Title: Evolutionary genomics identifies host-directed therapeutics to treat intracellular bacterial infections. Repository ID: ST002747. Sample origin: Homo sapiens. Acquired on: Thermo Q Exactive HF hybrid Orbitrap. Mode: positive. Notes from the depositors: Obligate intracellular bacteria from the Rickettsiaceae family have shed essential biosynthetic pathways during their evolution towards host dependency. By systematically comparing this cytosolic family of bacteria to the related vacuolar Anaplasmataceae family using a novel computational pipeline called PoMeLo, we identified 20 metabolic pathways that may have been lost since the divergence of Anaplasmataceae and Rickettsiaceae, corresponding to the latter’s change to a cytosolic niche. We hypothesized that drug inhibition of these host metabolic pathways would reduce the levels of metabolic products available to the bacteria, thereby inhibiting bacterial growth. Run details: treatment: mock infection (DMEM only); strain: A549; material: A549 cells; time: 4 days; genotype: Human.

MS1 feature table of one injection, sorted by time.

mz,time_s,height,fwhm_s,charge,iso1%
89.0709,439,1.2e6,3,-,-
114.0662,439,8.5e5,10,-,-
88.0757,439,8.3e5,22,-,-
72.0444,439,4.5e5,5,-,-
93.0738,439,3.2e5,28,-,-
100.1121,439,2.4e5,15,-,-
130.1590,439,5.3e5,16,-,-
214.1014,439,4.3e5,6,-,-
189.0869,440,6.0e5,2,-,-
227.0426,440,5.1e5,3,-,-
114.0549,440,3.2e5,3,-,-
77.0390,440,2.9e5,10,-,-
146.0923,441,2.0e6,3,1,7
150.1174,441,1.5e6,4,1,5
133.0317,441,1.1e6,2,-,-
106.0862,441,9.6e5,5,-,-
122.0811,441,3.7e5,8,-,-
104.0528,441,3.3e5,2,-,-
235.1108,441,2.5e5,2,-,-
211.0688,441,6.5e5,2,-,-
142.9479,441,2.7e5,2,-,-
96.9218,441,2.7e5,4,-,-
435.2711,441,2.6e5,4,-,-
138.0549,441,7.1e5,3,1,8
345.2242,441,3.8e5,2,-,-
74.0964,442,1.2e6,5,-,-
112.1120,442,2.5e5,8,-,-
255.0973,442,1.5e6,5,1,14
132.0031,443,5.7e5,2,-,-
203.0526,443,4.4e5,4,-,-
118.0651,443,2.8e6,7,-,-
80.9478,443,1.3e6,2,-,-
158.1085,444,1.6e6,6,-,-
168.0995,444,7.6e5,4,-,-
140.0681,444,6.1e5,21,-,-
245.0824,444,4.9e5,10,-,-
389.2503,444,2.9e5,3,-,-
141.0658,444,2.8e5,3,-,-
147.1145,444,2.7e5,4,-,-
327.1273,444,2.4e5,3,-,-
256.0901,444,3.9e5,5,-,-
286.1870,444,3.8e5,3,-,-
423.2689,444,2.7e5,4,-,-
329.9968,444,2.6e5,4,-,-
401.2869,445,4.6e5,3,-,-
218.9197,445,1.2e6,7,-,-
194.0221,445,8.3e5,4,-,-
420.8845,445,8.2e5,8,-,-
352.8973,445,7.7e5,9,-,-
82.9449,445,7.6e5,8,-,-
284.9100,445,6.6e5,8,-,-
202.0722,445,6.2e5,4,-,-
354.8942,445,2.8e5,9,-,-
445.2509,445,2.5e5,3,-,-
132.0031,446,2.4e6,3,-,-
80.9478,446,2.2e6,3,-,-
148.9352,446,4.1e5,7,-,-
90.9728,446,8.5e5,5,-,-
226.8857,447,5.5e5,7,-,-
488.8720,447,3.8e5,10,-,-
91.2210,447,2.3e5,5,-,-
805.3451,448,4.4e5,4,-,-
704.8669,448,3.8e5,9,-,-
624.8462,448,3.1e5,5,-,-
171.0989,448,3.0e5,15,-,-
107.7287,448,2.8e5,14,-,-
431.9169,448,2.7e6,12,1,35
736.8566,448,2.0e6,10,-,-
804.8440,448,1.5e6,14,-,-
635.8789,448,1.1e6,9,1,34
90.7299,448,5.7e5,13,-,-
73.7333,448,5.4e5,12,-,-
737.3578,448,4.7e5,9,-,-
238.0671,448,4.2e5,15,-,-
107.7265,448,4.0e5,12,-,-
556.8592,448,3.1e5,8,-,-
70.5404,448,2.7e5,12,-,-
274.1870,448,2.6e5,2,-,-
227.9155,448,2.4e5,6,-,-
105.0423,449,2.8e6,12,-,-
65.0192,449,1.7e6,32,-,-
372.0461,449,1.3e6,14,1,18
160.9682,449,8.7e5,29,-,-
259.1779,449,5.7e5,6,-,-
215.1255,449,2.9e5,14,-,-
135.0028,449,2.7e5,14,-,-
218.1514,449,2.3e6,32,1,14
341.1388,449,2.2e6,3,1,19
600.8819,449,1.2e6,8,-,-
73.7346,449,4.0e5,12,-,-
158.9264,449,3.0e5,13,-,-
668.8693,449,2.2e6,9,1,18
872.8311,449,1.1e6,12,-,-
669.3707,449,6.2e5,9,2,64
771.3514,449,4.5e5,9,-,-
635.3771,449,4.3e5,9,-,-
805.8455,449,2.9e5,6,-,-
601.3836,449,2.6e5,8,-,-
124.7232,449,2.4e5,16,-,-
364.9304,450,1.2e6,10,-,-
500.9053,450,6.7e5,13,-,-
62.9864,450,3.6e5,13,-,-
335.1250,450,3.5e5,8,-,-
839.3384,450,3.5e5,13,2,165
737.8587,450,3.4e5,10,-,-
226.9722,450,6.2e5,8,-,-
90.7317,450,4.3e5,12,-,-
226.9645,451,2.1e6,16,-,-
158.9719,451,7.2e5,7,-,-
294.9581,451,3.3e5,11,-,-
248.1493,451,2.6e5,6,-,-
304.0587,451,2.3e6,17,-,-
185.1147,451,1.2e6,33,-,-
703.8661,451,7.9e5,14,-,-
296.9428,451,7.9e5,13,-,-
157.0834,452,8.0e5,32,-,-
300.1163,452,4.6e5,5,-,-
199.9905,452,3.0e5,14,-,-
136.0481,452,2.3e5,17,-,-
65.0129,452,3.4e5,10,-,-
216.1359,452,2.5e5,10,-,-
226.9341,453,1.2e6,12,-,-
277.0978,453,7.6e5,32,-,-
305.0621,453,4.2e5,13,-,-
220.1671,453,2.9e5,18,-,-
225.9930,453,2.5e5,11,-,-
226.9407,454,2.7e6,11,-,-
158.9566,454,6.9e5,7,-,-
703.3645,454,4.9e5,9,-,-
250.0933,454,2.5e5,2,-,-
226.8857,454,5.0e5,3,-,-
99.2898,454,2.5e5,3,-,-
298.0969,455,6.1e5,3,-,-
274.0271,456,1.9e6,5,1,11
342.0146,456,1.6e6,5,-,-
410.0018,456,6.4e5,5,-,-
873.3322,456,3.7e5,18,-,-
90.9929,457,6.7e5,4,-,-
477.9894,457,3.7e5,5,-,-
118.0650,457,1.7e6,2,-,-
130.0499,457,9.1e5,5,-,-
116.0705,457,5.8e5,6,-,-
84.0444,457,5.8e5,5,-,-
545.9768,457,2.4e5,5,-,-
129.1385,457,4.9e5,13,-,-
248.0992,457,3.2e5,5,-,-
158.9275,457,2.8e5,6,-,-
64.0065,457,2.7e5,5,-,-
145.0495,457,2.5e5,5,-,-
158.9737,458,3.5e5,10,-,-
247.0979,460,1.5e6,5,-,-
226.0448,461,6.6e5,3,-,-
182.0810,461,5.8e5,3,-,-
299.1184,461,5.1e5,3,-,-
146.1175,464,8.5e5,15,-,-
139.0978,464,2.9e6,5,1,8
105.0423,467,2.5e6,4,-,-
64.0139,467,4.7e5,3,-,-
300.1205,468,5.7e5,6,-,-
227.0123,468,4.5e5,2,-,-
322.1025,469,1.5e6,7,1,13
126.1365,469,1.2e6,11,-,-
280.1289,469,7.1e5,4,-,-
392.0804,469,4.9e5,7,-,-
162.1188,469,3.9e5,7,-,-
119.0896,469,2.4e5,13,-,-
233.1493,469,3.1e5,9,-,-
80.1310,469,2.9e5,8,-,-
302.1110,469,8.1e5,5,-,-
324.0929,469,7.7e5,4,-,-
203.1390,469,4.6e5,7,-,-
390.0896,469,4.0e5,7,-,-
162.0501,470,1.6e6,10,-,-
90.9925,470,5.3e5,3,-,-
227.0154,470,4.4e5,5,-,-
72.0808,470,9.2e5,17,-,-
162.1042,470,6.7e5,5,-,-
164.1164,470,5.8e5,7,-,-
170.1003,470,5.3e5,9,-,-
162.1497,470,2.5e5,7,-,-
162.1230,470,2.4e5,3,-,-
308.0868,471,4.0e5,7,-,-
233.0873,471,3.5e5,7,-,-
298.0249,471,3.3e5,7,-,-
104.0706,471,1.6e6,9,-,-
296.0091,471,4.9e5,9,-,-
230.0957,471,2.4e5,7,-,-
230.1578,471,2.3e5,10,-,-
252.0771,472,5.2e5,4,-,-
703.3648,472,4.1e5,3,-,-
237.9732,472,3.8e5,8,-,-
189.1234,472,7.8e5,9,-,-
242.0011,472,4.3e5,8,-,-
241.1545,472,1.9e6,12,-,-
229.1547,472,1.7e6,8,-,-
262.1283,472,1.3e6,6,-,-
187.1132,472,1.3e6,7,-,-
169.9858,472,1.2e6,7,-,-
165.9909,472,1.0e6,6,-,-
273.0555,472,8.3e5,4,1,29
144.1019,472,7.8e5,6,-,-
225.0346,472,6.9e5,5,-,-
252.0822,472,6.6e5,6,-,-
174.0137,472,6.1e5,7,-,-
228.0218,472,6.1e5,8,-,-
148.0038,472,5.9e5,6,-,-
305.9606,472,5.0e5,7,-,-
309.9885,472,4.7e5,7,-,-
220.0193,472,4.4e5,4,-,-
163.1095,472,4.0e5,8,-,-
178.0862,472,3.8e5,6,-,-
377.9760,472,3.2e5,5,-,-
215.1391,472,3.2e5,11,-,-
227.0501,472,3.1e5,6,-,-
125.0210,472,3.0e5,6,-,-
87.0441,472,2.7e5,9,-,-
148.0344,472,2.6e5,4,-,-
811.3917,473,1.6e6,3,1,36
203.0526,473,7.0e5,6,-,-
267.0884,473,5.6e5,7,-,-
271.0399,473,4.1e5,4,-,-
636.8800,473,3.9e5,4,-,-
789.4100,473,3.0e5,2,-,-
179.0451,473,2.8e5,6,-,-
86.0600,473,2.7e5,8,-,-
301.9657,473,2.5e5,5,-,-
373.9479,473,2.5e5,7,-,-
227.0114,473,2.4e5,5,-,-
417.1905,473,9.3e5,3,2,36
451.1846,473,4.5e5,3,2,59
485.1778,473,3.2e5,4,-,-
77.0389,473,2.4e5,2,-,-
379.1524,474,3.4e5,2,-,-
331.0850,474,2.4e5,4,-,-
219.1338,474,1.0e6,3,-,-
70.0652,474,6.1e5,10,-,-
263.0977,474,3.7e5,5,-,-
310.1760,474,2.8e5,7,-,-
126.0219,474,9.5e5,6,-,-
132.1019,474,6.7e5,10,-,-
424.2530,474,6.1e5,3,1,24
413.1461,474,3.8e5,2,-,-
245.1066,474,2.6e5,3,-,-
368.1616,474,2.4e5,3,-,-
220.1003,474,2.4e5,8,-,-
90.9805,475,7.6e5,5,-,-
274.0854,475,4.4e5,5,-,-
243.0950,475,3.6e5,9,-,-
603.2700,475,2.7e5,3,-,-
581.2882,475,2.7e5,3,-,-
187.1077,475,2.7e6,4,1,8
214.0996,475,4.9e5,9,-,-
77.0389,475,2.7e5,2,-,-
127.0501,475,2.6e5,5,-,-
448.6646,476,3.4e5,3,2,33
414.6708,476,4.1e5,3,2,36
403.6802,476,3.6e5,3,-,-
213.1234,477,8.6e5,7,1,16
88.0757,477,4.5e5,5,-,-
219.0716,477,3.1e5,4,-,-
249.0540,478,1.0e6,3,1,7
144.9821,478,6.8e5,25,-,-
420.8849,478,2.7e5,11,-,-
371.1510,478,3.3e5,3,-,-
352.8976,478,2.5e5,5,-,-
222.9977,479,7.9e5,6,1,7
244.9797,479,4.6e5,7,-,-
160.0968,479,2.5e5,12,-,-
332.1815,479,2.5e5,3,-,-
74.0965,479,1.1e6,13,-,-
198.0890,479,5.0e5,4,-,-
247.1401,479,3.4e5,3,-,-
218.0424,479,3.2e5,5,-,-
90.0550,479,2.9e5,8,-,-
260.1605,479,2.1e6,3,1,12
282.1424,480,4.5e5,3,1,16
98.9842,480,3.3e5,6,-,-
362.1920,480,3.1e5,3,-,-
564.8174,480,4.6e5,3,2,50
587.2561,480,4.4e5,4,2,55
261.1445,481,2.0e6,3,1,14
283.0699,481,1.8e6,2,1,9
132.1019,481,7.8e5,6,-,-
593.3636,481,5.8e5,4,2,63
351.0572,481,3.6e5,2,-,-
146.9803,481,3.5e5,17,-,-
169.0971,481,7.6e5,6,1,9
184.0581,481,6.5e5,10,-,-
303.1452,481,6.2e5,4,1,19
228.0977,481,3.8e5,2,-,-
214.1017,482,6.9e5,10,-,-
214.0800,482,6.9e5,8,-,-
280.1289,482,4.6e5,4,-,-
77.0391,482,4.2e5,8,-,-
269.9936,482,3.7e5,2,-,-
214.0774,483,7.0e5,12,-,-
216.0948,483,4.7e5,14,-,-
202.0064,483,2.7e5,2,-,-
176.0406,484,2.0e6,3,-,-
285.1281,484,1.3e6,2,1,10
236.1633,484,4.6e5,5,-,-
307.1097,484,4.2e5,3,-,-
198.1765,484,3.1e5,41,-,-
129.0659,484,2.8e5,4,-,-
287.0702,484,2.8e5,3,-,-
155.0557,484,2.7e5,4,-,-
265.0882,484,2.4e5,2,-,-
247.1288,484,1.8e6,3,1,12
170.0326,484,1.2e6,3,-,-
288.1665,484,1.1e6,3,-,-
72.0444,484,1.0e6,4,-,-
189.1234,484,6.5e5,3,-,-
366.1285,484,5.1e5,2,-,-
290.0890,484,4.3e5,2,-,-
237.0902,484,3.2e5,4,-,-
819.4164,484,2.7e5,6,-,-
87.0794,484,2.5e5,3,-,-
135.0956,484,2.4e6,3,-,-
114.0662,484,1.9e6,8,-,-
344.1467,484,1.7e6,2,1,14
366.2277,484,8.8e5,4,2,38
211.1053,484,2.9e5,4,-,-
805.9475,484,2.7e5,5,-,-
134.0188,485,1.5e6,7,-,-
217.1295,485,7.9e5,2,-,-
283.1282,485,3.9e5,3,-,-
362.1157,485,3.8e5,4,-,-
188.1111,485,3.0e5,10,-,-
268.1071,485,3.0e5,2,-,-
260.1604,485,1.3e6,3,-,-
134.1002,485,7.8e5,3,-,-
359.2036,485,7.4e5,3,-,-
358.1260,485,6.7e5,3,-,-
797.4351,485,4.3e5,3,-,-
293.0823,485,2.5e5,3,-,-
100.0757,486,2.1e6,8,-,-
306.1560,486,1.9e6,2,1,8
205.1183,486,1.7e6,3,1,9
92.0675,486,1.5e6,3,-,-
282.1423,486,8.3e5,2,-,-
466.1644,486,6.5e5,3,-,-
227.1001,486,6.5e5,2,-,-
251.0859,486,6.4e5,5,-,-
303.1369,486,5.2e5,4,-,-
284.1603,486,5.1e5,7,-,-
716.7359,486,4.2e5,3,3,76
496.8160,486,4.2e5,3,2,63
808.4251,486,4.0e5,3,2,82
393.2495,486,3.7e5,2,-,-
724.3763,486,3.5e5,4,1,52
319.0735,486,3.4e5,4,-,-
77.0389,486,3.3e5,2,-,-
373.2808,486,2.9e5,2,-,-
90.0711,486,2.7e5,4,-,-
209.0896,486,1.4e6,5,-,-
94.0709,486,1.2e6,3,-,-
90.0584,486,6.5e5,4,-,-
273.0123,486,5.9e5,7,-,-
365.1344,486,4.8e5,3,-,-
492.2601,486,3.8e5,6,2,69
248.0672,486,3.4e5,5,-,-
588.3247,486,3.3e5,3,-,-
357.2132,486,3.1e5,3,-,-
330.1394,486,2.6e5,5,-,-
214.1481,486,2.4e5,15,-,-
205.0250,486,2.4e5,6,-,-
64.0159,486,2.7e6,5,-,-
533.2693,486,2.3e6,3,1,29
511.2875,486,1.2e6,3,1,32
555.2513,486,9.5e5,3,-,-
351.0686,486,6.4e5,3,-,-
434.2471,486,3.9e5,5,-,-
93.3268,486,3.6e5,2,-,-
92.8218,486,3.5e5,3,-,-
379.2229,486,2.7e5,2,-,-
187.1077,487,2.8e6,11,-,-
198.0873,487,1.2e6,3,-,-
132.1018,487,1.0e6,27,-,-
189.1345,487,9.5e5,7,-,-
642.3692,487,6.5e5,3,1,30
331.2086,487,3.2e5,5,-,-
246.1447,487,1.5e6,3,1,11
142.9480,487,1.0e6,12,-,-
164.9300,487,7.8e5,9,-,-
389.2394,487,7.3e5,3,1,27
268.1266,487,6.7e5,3,-,-
361.2444,487,4.6e5,5,-,-
314.1707,487,3.8e5,10,-,-
806.4490,487,2.8e5,5,2,58
254.1111,487,2.7e5,3,-,-
264.1012,487,2.6e5,3,-,-
653.8613,487,2.5e5,5,-,-
232.1291,487,2.3e5,3,-,-
616.3426,487,2.3e5,3,2,59
214.1016,488,6.4e5,17,-,-
291.1426,488,2.8e5,3,-,-
433.7456,489,9.3e5,4,1,12
653.3600,489,3.8e5,4,1,37
699.4145,489,3.6e5,5,1,33
327.0796,489,1.8e6,2,1,11
